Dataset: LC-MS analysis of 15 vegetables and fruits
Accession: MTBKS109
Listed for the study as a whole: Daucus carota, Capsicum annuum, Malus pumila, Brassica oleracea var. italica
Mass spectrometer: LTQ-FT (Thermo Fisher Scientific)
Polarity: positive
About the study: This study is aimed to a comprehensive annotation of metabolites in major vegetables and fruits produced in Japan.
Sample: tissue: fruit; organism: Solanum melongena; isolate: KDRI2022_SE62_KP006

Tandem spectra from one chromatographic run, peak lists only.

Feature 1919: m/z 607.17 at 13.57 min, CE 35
peakList = [(245.03, 22), (264.29, 5), (280.94, 17), (299.08, 14), (309.01, 23), (343.08, 15), (358.31, 12), (404.73, 11), (421.94, 5), (440.74, 12), (443.95, 26), (445.04, 100), (452.28, 11), (456.18, 5), (456.83, 23), (468.13, 13), (474.61, 14), (501.03, 7), (508.05, 9), (546.90, 6), (572.21, 8), (573.25, 11), (588.36, 17), (588.98, 47)]

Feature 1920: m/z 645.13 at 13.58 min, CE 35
peakList = [(337.08, 20), (469.20, 20), (479.14, 100)]

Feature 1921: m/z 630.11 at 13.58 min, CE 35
peakList = [(394.04, 100), (437.98, 69)]

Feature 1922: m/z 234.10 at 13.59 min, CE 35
peakList = [(147.95, 8), (170.05, 7), (179.94, 6), (187.99, 20), (190.08, 6), (197.43, 7), (198.14, 21), (204.18, 4), (206.08, 19), (208.82, 6), (216.01, 100), (217.06, 10), (219.80, 9), (223.54, 4), (224.74, 7)]

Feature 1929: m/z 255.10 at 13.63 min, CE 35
peakList = [(122.91, 100)]

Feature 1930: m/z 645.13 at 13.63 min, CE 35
peakList = [(337.05, 19), (469.14, 16), (479.16, 100)]

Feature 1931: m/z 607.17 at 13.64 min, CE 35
peakList = [(228.17, 9), (245.14, 8), (273.12, 8), (281.11, 15), (290.80, 16), (298.31, 11), (299.02, 13), (302.76, 15), (305.45, 8), (309.02, 22), (345.95, 10), (353.81, 7), (354.71, 8), (387.16, 8), (396.95, 15), (413.07, 9), (415.16, 10), (440.60, 15), (444.17, 26), (445.06, 53), (456.57, 35), (474.63, 11), (488.41, 7), (525.30, 13), (541.22, 19), (570.55, 14), (588.17, 30), (588.85, 100)]

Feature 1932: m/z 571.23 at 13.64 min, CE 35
peakList = [(186.03, 4), (204.03, 67), (222.02, 6), (350.17, 100), (368.00, 16), (407.08, 4), (425.07, 23), (553.02, 24)]

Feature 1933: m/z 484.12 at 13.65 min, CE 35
peakList = [(355.07, 100)]

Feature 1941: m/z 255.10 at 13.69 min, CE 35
peakList = [(122.88, 100)]

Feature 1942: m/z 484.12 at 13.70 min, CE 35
peakList = [(355.06, 100)]

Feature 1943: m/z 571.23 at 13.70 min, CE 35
peakList = [(185.92, 4), (203.95, 85), (221.87, 6), (350.05, 100), (368.01, 12), (406.97, 6), (409.05, 5), (425.11, 24), (553.06, 23)]

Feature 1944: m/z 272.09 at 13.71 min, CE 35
peakList = [(109.96, 16), (155.94, 100), (225.99, 65), (254.02, 67)]

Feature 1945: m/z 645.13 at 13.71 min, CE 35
peakList = [(337.05, 19), (453.03, 6), (469.19, 19), (479.16, 100)]

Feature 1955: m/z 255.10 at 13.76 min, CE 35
peakList = [(122.89, 100)]

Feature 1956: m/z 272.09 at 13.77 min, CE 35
peakList = [(109.98, 18), (155.94, 100), (226.01, 68), (254.03, 69)]

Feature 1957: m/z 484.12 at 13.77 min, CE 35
peakList = [(355.02, 100)]

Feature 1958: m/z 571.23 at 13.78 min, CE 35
peakList = [(185.99, 4), (204.04, 69), (221.94, 5), (350.05, 100), (367.95, 15), (379.05, 7), (407.05, 5), (409.03, 13), (424.96, 26), (553.05, 20)]

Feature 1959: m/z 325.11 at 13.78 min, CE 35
peakList = [(268.13, 100), (269.21, 21), (270.92, 7), (288.78, 23)]

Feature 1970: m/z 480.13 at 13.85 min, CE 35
peakList = [(161.91, 9), (179.04, 34), (239.98, 6), (297.08, 5), (308.16, 5), (315.09, 19), (333.11, 17), (351.06, 100), (405.13, 29), (462.04, 5)]

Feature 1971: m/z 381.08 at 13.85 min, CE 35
peakList = [(200.95, 44), (205.10, 6), (219.02, 100), (232.16, 6), (244.93, 5), (247.08, 8), (248.33, 6), (264.17, 4), (266.09, 13), (267.00, 4), (275.02, 5), (290.47, 16), (291.14, 23), (308.27, 14), (309.20, 5), (319.12, 42), (321.11, 5), (332.75, 4), (334.41, 4), (335.22, 21), (337.48, 5), (349.08, 7), (362.52, 63), (363.15, 61), (364.06, 7), (371.41, 16), (372.29, 10), (374.69, 11)]

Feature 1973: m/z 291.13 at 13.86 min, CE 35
peakList = [(174.99, 100), (212.98, 6), (217.05, 6), (245.06, 7), (255.99, 10), (273.07, 7)]

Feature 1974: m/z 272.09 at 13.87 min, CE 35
peakList = [(109.88, 15), (155.95, 100), (226.01, 50), (235.98, 4), (254.00, 69)]

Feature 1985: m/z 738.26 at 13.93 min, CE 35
peakList = [(210.90, 5), (244.96, 10), (250.14, 6), (254.93, 84), (268.33, 5), (268.97, 7), (272.87, 16), (280.95, 40), (286.99, 11), (298.81, 64), (304.92, 14), (322.36, 38), (322.98, 100), (338.77, 10), (400.99, 5), (418.81, 7), (430.37, 5), (452.84, 14), (470.75, 18), (488.52, 12), (554.26, 9), (572.07, 79)]

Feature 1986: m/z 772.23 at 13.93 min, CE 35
peakList = [(255.06, 6), (269.26, 4), (302.04, 5), (308.97, 10), (322.89, 13), (333.44, 4), (344.30, 7), (391.04, 6), (403.73, 5), (440.34, 10), (454.87, 8), (470.74, 4), (484.07, 17), (485.66, 5), (501.32, 4), (517.29, 18), (588.35, 5), (595.40, 4), (606.10, 99), (610.22, 9), (613.07, 100), (614.32, 18), (621.98, 20), (624.43, 4), (687.92, 5), (688.55, 4), (753.39, 14), (754.17, 13)]

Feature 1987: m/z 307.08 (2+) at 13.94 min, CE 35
peakList = [(129.86, 100), (242.60, 33), (269.55, 34), (270.21, 4), (275.58, 51), (298.58, 95), (355.06, 100), (356.13, 11), (381.04, 8), (409.19, 13), (484.10, 62), (485.16, 7), (538.23, 15)]

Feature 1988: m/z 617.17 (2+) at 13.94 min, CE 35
peakList = [(255.06, 5), (298.94, 6), (322.81, 10), (355.08, 27), (484.09, 100), (487.15, 4), (595.17, 14)]

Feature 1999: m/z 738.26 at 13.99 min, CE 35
peakList = [(244.97, 6), (255.00, 58), (268.88, 8), (272.66, 16), (281.07, 32), (286.91, 7), (298.84, 49), (304.92, 10), (322.82, 100), (338.98, 6), (418.90, 5), (430.57, 4), (453.07, 5), (454.81, 4), (470.11, 5), (471.00, 14), (488.97, 5), (554.13, 7), (572.12, 56)]

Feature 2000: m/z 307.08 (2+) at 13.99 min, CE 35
peakList = [(129.89, 100), (242.62, 31), (269.61, 33), (275.57, 60), (298.60, 98), (355.08, 98), (356.06, 9), (381.14, 6), (409.16, 14), (484.11, 66), (485.18, 7), (538.11, 15)]

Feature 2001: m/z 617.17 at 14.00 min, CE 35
peakList = [(255.02, 6), (298.94, 5), (322.86, 11), (355.07, 28), (484.13, 100), (487.09, 5), (488.11, 6), (595.22, 14)]

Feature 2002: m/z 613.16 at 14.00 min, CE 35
peakList = [(355.07, 54), (356.13, 57), (467.19, 5), (484.14, 50), (485.10, 100), (595.35, 5), (596.21, 24)]

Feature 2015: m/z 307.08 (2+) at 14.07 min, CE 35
peakList = [(129.90, 92), (242.55, 35), (243.20, 6), (269.65, 37), (275.58, 47), (298.52, 80), (299.16, 10), (355.08, 100), (356.01, 9), (381.04, 5), (409.11, 15), (484.09, 61), (485.09, 6), (538.20, 15)]

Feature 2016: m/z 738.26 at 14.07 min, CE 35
peakList = [(245.01, 6), (254.95, 70), (268.80, 9), (272.93, 12), (280.85, 39), (287.01, 4), (298.85, 46), (304.80, 10), (320.93, 4), (322.90, 100), (338.93, 5), (418.88, 6), (452.61, 7), (454.67, 4), (470.65, 19), (488.52, 5), (554.11, 7), (572.15, 52)]

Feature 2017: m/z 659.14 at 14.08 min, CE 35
peakList = [(337.07, 20), (469.20, 27), (493.09, 100), (641.20, 6)]

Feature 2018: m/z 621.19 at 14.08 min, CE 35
peakList = [(445.25, 5), (481.58, 9), (503.03, 4), (602.52, 6), (603.17, 100), (608.52, 4)]

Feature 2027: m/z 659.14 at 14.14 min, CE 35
peakList = [(337.04, 22), (469.05, 24), (493.08, 100), (641.03, 7)]

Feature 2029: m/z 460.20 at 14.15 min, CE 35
peakList = [(162.86, 8), (185.20, 8), (211.01, 6), (214.07, 7), (219.06, 4), (232.11, 7), (234.06, 5), (243.89, 6), (245.07, 13), (254.11, 6), (279.95, 23), (288.11, 16), (288.76, 8), (297.12, 7), (298.01, 29), (299.30, 11), (302.06, 6), (309.38, 11), (315.85, 5), (324.64, 13), (331.09, 4), (337.96, 5), (361.93, 11), (407.49, 4), (416.32, 6), (419.43, 4), (442.08, 100), (443.23, 50)]

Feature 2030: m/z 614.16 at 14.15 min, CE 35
peakList = [(355.07, 56), (356.15, 50), (467.20, 5), (484.13, 29), (485.19, 100), (595.71, 5), (596.33, 23)]

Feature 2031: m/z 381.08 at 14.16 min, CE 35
peakList = [(200.95, 57), (218.99, 59), (235.10, 7), (243.11, 8), (249.02, 4), (259.00, 5), (261.01, 5), (263.05, 11), (264.01, 17), (264.96, 13), (290.95, 42), (308.09, 18), (319.04, 100), (324.26, 5), (334.50, 5), (335.24, 4), (345.05, 7), (362.44, 20), (363.17, 40), (364.15, 4), (371.32, 6)]

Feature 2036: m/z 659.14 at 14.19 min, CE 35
peakList = [(336.99, 17), (469.10, 25), (493.12, 100), (511.11, 5), (641.24, 5)]

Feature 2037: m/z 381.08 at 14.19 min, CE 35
peakList = [(200.85, 44), (218.96, 47), (235.03, 6), (238.97, 5), (243.01, 6), (263.66, 22), (264.96, 10), (290.97, 47), (292.16, 10), (308.00, 17), (318.93, 100), (320.77, 4), (326.09, 6), (335.09, 14), (336.94, 4), (344.97, 9), (362.44, 18), (363.07, 69), (364.23, 6), (372.00, 8)]

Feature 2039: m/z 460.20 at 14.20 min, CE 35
peakList = [(144.97, 16), (151.94, 18), (184.85, 11), (230.32, 13), (232.12, 14), (248.23, 14), (261.19, 18), (267.92, 14), (279.87, 74), (280.60, 12), (282.30, 15), (285.18, 16), (288.83, 25), (297.84, 35), (309.17, 26), (313.17, 26), (327.28, 19), (345.17, 20), (364.18, 17), (415.20, 32), (419.16, 14), (422.74, 24), (425.43, 11), (437.45, 12), (442.35, 100), (443.29, 25), (449.40, 21), (451.05, 36)]

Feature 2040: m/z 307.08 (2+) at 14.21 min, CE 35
peakList = [(129.88, 100), (130.85, 5), (242.66, 32), (260.46, 4), (269.70, 37), (275.62, 49), (288.93, 9), (298.64, 90), (299.66, 8), (355.10, 96), (356.08, 15), (357.20, 4), (380.99, 6), (409.15, 11), (484.14, 67), (485.13, 12), (538.14, 15)]

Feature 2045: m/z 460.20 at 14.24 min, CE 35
peakList = [(152.14, 23), (209.32, 26), (232.09, 25), (240.07, 15), (245.15, 12), (260.24, 11), (262.17, 9), (280.14, 34), (288.95, 19), (297.71, 41), (298.40, 25), (299.10, 10), (309.45, 21), (310.44, 28), (317.99, 20), (324.85, 43), (327.40, 12), (344.49, 13), (346.32, 10), (361.92, 11), (372.32, 21), (415.27, 32), (430.45, 10), (442.13, 100), (443.30, 31), (449.23, 32), (451.32, 18), (455.39, 17)]

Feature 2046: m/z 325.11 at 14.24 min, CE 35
peakList = [(268.10, 100), (269.12, 21), (289.07, 8), (306.85, 4)]

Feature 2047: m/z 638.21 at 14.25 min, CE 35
peakList = [(280.18, 5), (298.69, 41), (304.98, 4), (322.97, 24), (324.73, 7), (339.12, 7), (430.77, 5), (471.06, 7), (476.64, 5), (488.23, 16), (488.90, 22), (523.72, 6), (587.01, 6), (590.25, 7), (603.02, 8), (616.59, 5), (619.37, 7), (620.22, 81), (620.90, 100)]

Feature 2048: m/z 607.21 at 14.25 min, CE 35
peakList = [(245.14, 19), (269.20, 12), (273.20, 14), (283.37, 27), (284.75, 15), (353.37, 37), (359.58, 6), (370.02, 16), (371.14, 10), (396.79, 28), (403.04, 9), (426.76, 31), (432.21, 9), (433.13, 8), (433.95, 26), (445.09, 38), (446.21, 31), (473.03, 13), (473.82, 12), (474.86, 72), (476.97, 17), (487.31, 17), (488.72, 53), (509.16, 17), (518.23, 10), (563.18, 13), (589.31, 100)]

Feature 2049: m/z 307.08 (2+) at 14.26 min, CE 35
peakList = [(129.88, 100), (130.91, 4), (179.02, 4), (242.65, 33), (269.53, 29), (270.14, 5), (275.58, 40), (276.36, 11), (289.05, 11), (298.65, 91), (355.11, 98), (356.18, 12), (357.07, 5), (381.02, 6), (409.16, 11), (484.12, 67), (485.23, 16), (538.10, 18)]

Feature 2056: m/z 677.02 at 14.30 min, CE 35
peakList = [(259.18, 17), (274.16, 20), (321.14, 25), (340.05, 20), (352.93, 41), (358.22, 17), (386.03, 28), (450.07, 68), (454.59, 29), (462.05, 12), (469.27, 15), (474.28, 18), (511.06, 22), (547.45, 11), (556.16, 11), (560.54, 35), (561.24, 17), (573.43, 42), (576.96, 34), (578.94, 58), (587.00, 21), (613.19, 46), (630.60, 22), (633.08, 34), (640.53, 13), (644.07, 23), (658.38, 93), (659.30, 100)]

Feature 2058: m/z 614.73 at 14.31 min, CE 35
peakList = [(355.12, 40), (356.11, 43), (357.15, 27), (467.18, 5), (484.13, 36), (485.14, 100), (486.06, 30), (596.10, 30), (597.18, 10)]

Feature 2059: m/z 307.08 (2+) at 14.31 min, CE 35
peakList = [(129.88, 100), (242.60, 32), (269.68, 37), (270.60, 4), (275.66, 44), (289.01, 13), (298.66, 94), (299.64, 6), (355.05, 93), (356.12, 13), (357.15, 7), (380.96, 5), (409.10, 10), (484.14, 62), (485.14, 11), (538.18, 13)]
